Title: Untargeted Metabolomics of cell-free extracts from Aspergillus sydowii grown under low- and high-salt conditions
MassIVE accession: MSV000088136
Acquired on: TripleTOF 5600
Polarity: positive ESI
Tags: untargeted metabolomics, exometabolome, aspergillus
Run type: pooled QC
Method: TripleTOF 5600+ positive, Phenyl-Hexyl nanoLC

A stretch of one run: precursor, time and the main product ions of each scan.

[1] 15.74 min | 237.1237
123.056   7
135.056   3
145.064   5
149.056   3
173.109   3
173.123   3
177.129   5
191.117   95
217.139   19
219.083   9
219.153   29
219.212   3
237.125   100

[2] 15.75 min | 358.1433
119.088   3
128.078   3
133.064   3
149.097   14
158.156   5
165.089   3
165.099   2
177.106   2
188.166   2
202.110   3
203.109   1
213.060   28
322.111   2
340.144   2
358.142   100

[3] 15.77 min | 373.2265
73.048   6
266.999   11
267.997   5
268.996   46
283.053   5
355.074   3
356.065   5
357.070   100

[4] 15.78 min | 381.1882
74.061   3
123.120   3
143.097   6
167.107   14
177.066   3
183.106   4
184.110   7
202.109   13
211.151   4
213.064   4
214.103   10
227.134   4
229.156   11
237.123   3
245.144   6
247.170   100
271.195   6
275.165   11
293.178   47
311.138   4
317.213   3
321.171   7
324.219   5
327.228   6
335.140   5
363.166   3
363.264   15
381.192   40

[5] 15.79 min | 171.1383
69.071   4
95.084   3
97.101   3
107.084   4
125.101   3
125.131   5
128.063   12
129.070   100
135.085   3
135.121   17
142.077   3
143.088   27
153.092   8
153.126   28

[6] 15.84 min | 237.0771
89.060   4
123.001   4
131.086   4
137.094   6
149.024   46
149.092   4
151.035   4
161.127   7
165.905   5
173.105   5
177.091   5
177.129   9
191.116   15
192.944   4
195.095   4
195.916   4
195.934   12
201.074   8
201.137   4
201.163   8
202.140   4
217.142   55
219.069   4
219.082   17
219.100   6
219.158   100
219.204   7
221.087   7

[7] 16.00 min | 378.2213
122.053   35
123.118   3
132.103   2
136.070   2
148.073   1
202.106   12
204.140   4
223.154   2
232.149   4
233.137   3
246.131   3
284.187   3
322.043   4
324.209   2
332.189   1
334.202   5
356.233   3
360.128   5
360.174   3
360.252   12
378.222   100

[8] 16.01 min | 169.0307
81.070   1
81.075   2
93.069   1
107.084   4
109.012   7
109.106   1
111.045   3
123.106   1
123.117   3
125.044   17
126.055   1
133.105   1
151.021   15
151.113   5
151.143   1
169.032   100

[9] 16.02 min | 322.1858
120.084   8
144.962   7
157.050   12
158.976   23
160.118   9
166.089   9
188.012   33
188.985   61
192.013   6
202.110   9
202.123   10
203.099   6
206.989   8
219.170   10
227.144   9
234.019   63
234.044   21
234.115   20
235.065   7
250.078   7
269.189   7
277.137   10
281.078   29
285.189   12
304.157   100
304.173   13
304.256   19
322.190   33

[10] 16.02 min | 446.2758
73.051   1
74.046   1
133.064   1
136.064   17
207.030   1
223.120   1
227.142   1
241.162   1
251.182   1
293.199   1
317.228   2
324.215   1
335.238   11
341.011   2
341.038   1
342.022   12
353.241   2
371.247   1
371.272   1
410.236   1
410.270   9
428.282   13
430.095   3
446.278   100

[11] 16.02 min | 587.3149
123.118   2
125.099   2
202.103   1
202.114   2
216.124   26
326.198   6
326.219   2
373.199   29
399.216   2
455.305   1
540.316   1
587.313   100

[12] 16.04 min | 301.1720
86.100   24
99.042   25
123.120   26
132.099   25
132.106   33
157.092   18
165.087   42
183.102   39
198.154   41
201.130   20
202.113   49
208.099   42
228.107   44
229.096   60
241.140   22
243.113   22
247.162   85
255.173   41
259.047   29
265.209   29
273.186   45
283.106   52
283.151   73
283.197   100
283.238   27
283.249   61
285.038   30
285.052   33

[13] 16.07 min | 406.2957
209.133   5
223.066   7
223.141   4
227.155   4
235.145   16
253.156   10
280.199   14
307.236   17
307.259   18
317.221   6
317.231   6
335.240   100
352.262   35
352.285   10
353.251   65
353.273   5
367.255   5
370.276   77
371.234   3
371.260   20
388.246   3
388.285   77
389.260   3
389.280   8
406.291   57

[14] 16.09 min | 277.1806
117.074   9
123.120   5
129.024   7
135.125   8
143.088   4
157.049   100
161.103   4
173.006   5
184.132   18
188.985   12
193.139   11
202.111   9
203.090   26
217.146   27
219.156   15
219.168   4
223.810   12
231.123   4
236.832   7
241.139   6
242.163   10
243.146   15
256.841   30
257.171   14
259.147   14
259.177   4
259.202   8
277.183   33

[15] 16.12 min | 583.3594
123.123   2
168.140   3
202.112   7
216.130   3
255.155   2
298.201   6
329.207   3
355.264   6
367.202   2
369.239   46
379.239   2
395.254   4
426.181   4
444.207   3
445.201   3
448.240   2
451.312   3
583.356   100

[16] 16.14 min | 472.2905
123.115   3
159.064   2
201.111   2
216.124   36
218.140   1
242.138   3
258.172   36
284.188   2
431.272   1
431.294   2
472.292   100

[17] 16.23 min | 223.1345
139.039   8
149.023   21
159.119   5
167.083   5
169.097   3
177.054   21
177.127   6
187.113   5
205.094   3
205.127   8
205.146   5
207.032   100

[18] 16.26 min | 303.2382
60.058   100
81.075   10
124.123   9
149.098   7
151.037   29
151.051   14
151.110   7
163.082   11
202.109   12
217.096   8
257.130   4
262.031   5
267.180   23
267.200   5
267.220   28
275.195   23
285.179   33
285.223   14
303.242   49

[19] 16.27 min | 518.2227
91.056   5
178.087   4
210.124   6
226.188   4
256.126   5
256.142   3
263.104   5
265.135   7
266.173   5
313.154   12
325.155   100
337.249   6
353.150   13
393.153   4
464.263   20

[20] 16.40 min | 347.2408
123.117   12
143.097   12
155.104   15
173.117   7
184.139   7
189.130   31
193.125   7
202.104   15
205.007   6
211.126   7
211.139   12
234.146   16
234.159   7
247.212   6
259.165   7
275.187   7
275.207   7
276.209   16
283.171   10
293.212   100
294.221   7
301.131   9
301.185   22
311.212   27
329.100   11
329.158   10
329.180   16
347.236   27

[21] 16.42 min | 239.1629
111.040   18
139.072   20
151.030   10
151.078   10
153.088   10
163.065   8
163.078   33
165.017   38
165.110   16
175.114   22
183.024   23
193.047   45
193.065   6
193.099   6
193.156   45
193.171   18
193.924   12
197.070   60
203.101   24
203.144   13
203.190   12
221.093   49
221.110   35
221.126   6
221.150   100
221.163   64
221.184   13

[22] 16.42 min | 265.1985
61.015   4
75.025   6
91.053   5
105.026   5
105.036   6
135.065   5
163.104   6
167.105   8
171.084   5
173.096   9
175.112   24
177.076   5
177.131   4
179.052   7
205.065   22
209.110   9
217.142   100
219.071   3
219.143   18
219.156   65
237.169   4
245.173   31
247.104   5
247.118   20
247.181   20
247.200   5

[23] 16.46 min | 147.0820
61.032   23
89.062   75
119.086   9
147.082   100

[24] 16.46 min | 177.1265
61.031   27
89.061   100
159.116   5
177.128   24

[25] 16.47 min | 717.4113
185.007   4
197.043   3
227.043   3
229.038   11
241.069   6
267.066   4
268.072   3
269.066   13
287.080   7
351.145   13
369.157   47
387.168   100

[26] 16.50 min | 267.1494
121.100   12
129.075   21
147.079   30
153.093   12
167.105   21
171.119   20
175.117   16
181.073   26
181.090   20
185.128   15
193.049   14
207.062   14
209.163   11
219.132   12
221.081   10
221.151   37
221.164   13
225.109   29
226.044   21
226.063   14
231.102   11
231.138   67
239.115   43
249.131   100
249.156   29
249.185   64
251.096   15
267.149   31

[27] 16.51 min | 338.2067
56.050   10
123.115   28
159.060   8
159.071   8
184.133   17
202.106   73
204.056   37
216.119   14
217.120   38
243.139   30
245.148   20
246.133   91
250.159   46
256.147   31
263.160   10
265.165   31
265.178   31
266.836   21
267.164   21
297.077   33
312.710   45
320.188   11
320.234   11
338.208   100

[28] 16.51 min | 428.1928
167.113   4
170.991   6
185.010   4
197.053   5
198.040   4
199.025   6
202.105   5
229.028   18
229.044   17
235.121   6
241.069   8
247.047   10
268.073   5
269.049   5
269.073   13
270.043   11
270.064   4
295.085   5
351.139   8
351.166   4
364.133   6
364.158   8
364.233   6
369.155   58
369.184   4
370.194   26
387.169   100
426.169   6

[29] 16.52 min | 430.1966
155.104   10
187.002   16
198.034   12
216.123   20
222.033   10
227.038   42
228.045   20
228.058   18
231.034   31
241.053   10
244.031   21
265.124   8
266.052   29
266.065   56
266.136   9
270.048   18
271.057   14
271.075   23
272.070   25
283.068   11
314.179   8
342.009   23
348.135   22
353.154   19
366.136   13
366.150   57
371.150   29
389.169   100

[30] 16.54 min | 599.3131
123.117   7
159.066   3
176.095   5
202.096   3
202.112   5
216.124   66
229.145   4
242.138   5
298.201   9
338.192   15
338.211   4
385.199   100
385.264   3
411.202   5
411.219   6
467.277   8

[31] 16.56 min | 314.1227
139.114   5
149.132   5
155.106   5
164.077   6
182.081   100
194.162   3
201.173   3
219.171   8
250.220   9
261.186   12
278.220   49
279.154   3
279.196   27
296.159   8
296.189   3
296.231   54
297.209   11

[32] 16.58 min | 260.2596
189.129   1
217.139   8
219.155   11
242.253   4
260.259   100

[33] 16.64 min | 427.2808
123.121   2
140.143   3
185.124   1
245.146   2
258.154   1
258.174   3
337.264   1
338.246   2
356.269   6
374.274   3
374.288   2
374.304   1
380.281   6
427.277   100

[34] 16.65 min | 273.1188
145.101   3
159.117   5
161.134   7
199.148   4
213.161   6
255.212   100
273.120   26

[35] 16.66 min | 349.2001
120.081   5
156.110   2
171.113   3
173.130   4
215.151   5
217.125   2
239.187   5
243.148   5
257.189   62
261.148   7
261.160   4
261.183   2
275.131   5
285.182   17
303.197   47
313.184   6
331.162   3
331.194   31
331.225   2
349.197   100

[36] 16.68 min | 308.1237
123.044   13
137.062   10
179.108   100
201.135   3
252.059   10
308.127   5

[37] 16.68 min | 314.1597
83.086   21
92.055   4
96.047   5
100.039   19
115.038   4
122.094   10
140.107   8
154.059   3
158.118   3
182.076   4
182.116   92
219.175   9
258.863   4
261.187   7
278.224   3
278.252   3
279.154   3
279.194   5
279.211   3
296.171   3
296.190   3
296.236   7
297.203   13
314.162   100

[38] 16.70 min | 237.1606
123.009   1
135.083   1
145.071   2
149.087   1
181.099   9
181.110   2
191.167   1
217.144   19
219.095   2
219.160   25
219.205   1
237.162   100

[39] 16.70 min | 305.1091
77.042   17
93.070   18
95.052   19
99.046   34
105.030   17
121.025   31
121.066   100
123.047   85
135.115   18
139.078   39
141.038   30
149.131   24
155.048   53
159.117   27
165.051   75
165.071   18
167.036   37
167.071   72
189.130   25
202.109   20
217.161   25
251.193   50
252.214   18
259.156   32
259.205   73
287.198   39
287.256   24
288.102   70

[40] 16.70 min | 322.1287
121.066   66
123.043   43
139.075   31
158.974   19
160.993   14
165.056   85
167.075   48
175.971   15
188.012   26
188.988   54
190.027   15
202.111   24
211.066   14
218.993   20
231.116   23
234.017   67
259.105   22
261.112   21
276.161   26
277.109   39
280.178   16
284.687   19
287.079   13
304.051   11
304.217   29
304.226   13
305.109   100
322.129   51

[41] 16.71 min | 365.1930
112.052   9
115.038   21
121.101   5
123.117   4
133.048   9
135.083   5
150.104   20
151.114   27
153.090   5
167.107   12
167.121   4
168.118   4
198.112   100
202.100   9
285.184   9
294.205   6
301.175   4
301.233   6
305.159   4
319.165   4
347.203   28
347.216   9
347.233   4

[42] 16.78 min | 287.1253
69.071   4
99.081   3
111.118   7
113.066   3
199.166   5
199.203   3
202.119   15
226.216   100
229.198   4
241.104   5
241.209   5
241.232   8
251.100   6
251.165   4
269.196   4
269.204   7
270.246   20

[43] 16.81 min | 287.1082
111.117   3
199.175   3
202.106   4
223.176   3
226.217   100
227.043   5
241.162   3
251.178   3
269.039   3
269.094   3
269.181   9
269.209   4
270.227   4
270.246   16

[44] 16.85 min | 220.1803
92.057   1
127.111   2
128.114   3
145.100   1
161.986   1
202.149   11
204.151   2
205.158   31
205.964   1
218.141   2
220.178   100

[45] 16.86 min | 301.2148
109.103   3
123.117   7
124.120   8
133.105   4
153.103   3
159.117   3
168.137   10
169.142   17
173.131   10
181.096   8
181.108   3
185.130   3
199.149   6
205.121   5
213.089   3
213.223   3
227.161   4
231.140   3
243.243   3
245.161   3
255.101   7
255.213   9
265.159   3
283.126   6
283.189   12
283.209   4
285.046   7
301.215   100

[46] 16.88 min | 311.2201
123.118   4
133.100   6
147.113   5
149.095   6
159.116   8
163.115   7
171.102   14
177.099   6
193.119   5
195.107   6
195.140   5
196.144   13
209.122   6
223.074   4
223.113   6
223.129   10
223.157   4
237.129   10
237.142   6
239.184   7
248.116   7
257.197   16
265.113   6
265.171   8
275.169   8
275.203   65
293.206   100
293.269   8

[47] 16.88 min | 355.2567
73.051   14
93.069   9
143.097   7
161.113   40
181.093   14
202.109   16
240.195   6
249.188   6
266.997   95
267.019   8
268.074   14
268.088   6
273.188   8
287.113   9
291.199   7
292.179   11
292.197   71
309.092   7
309.175   9
310.200   100
314.072   18
314.103   14
319.202   21
319.241   21
325.145   7
337.196   20
337.233   16
337.261   16

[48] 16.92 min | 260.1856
117.077   4
173.012   11
189.129   3
197.144   4
197.161   3
209.033   3
214.084   5
217.144   100
219.157   83
225.058   9
225.147   4
242.121   3
260.186   18

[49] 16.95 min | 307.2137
123.119   19
131.049   47
135.116   8
159.093   69
160.075   24
167.143   8
171.116   16
177.103   20
187.093   10
203.076   8
213.163   23
215.130   8
217.141   100
219.156   88
245.169   17
247.187   22
249.160   13
253.197   68
261.160   13
261.189   11
265.197   47
271.206   61
271.240   20
289.140   27
289.170   11
289.193   13
289.222   50
289.253   14

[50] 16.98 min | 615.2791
112.074   19
144.103   100
172.100   96
286.180   15
328.205   5
385.208   61
385.229   58
454.163   6
468.253   13
475.249   26
515.236   27
515.254   81
540.235   69
540.258   76

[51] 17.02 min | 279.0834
149.023   100
205.086   12
233.070   10
261.067   23
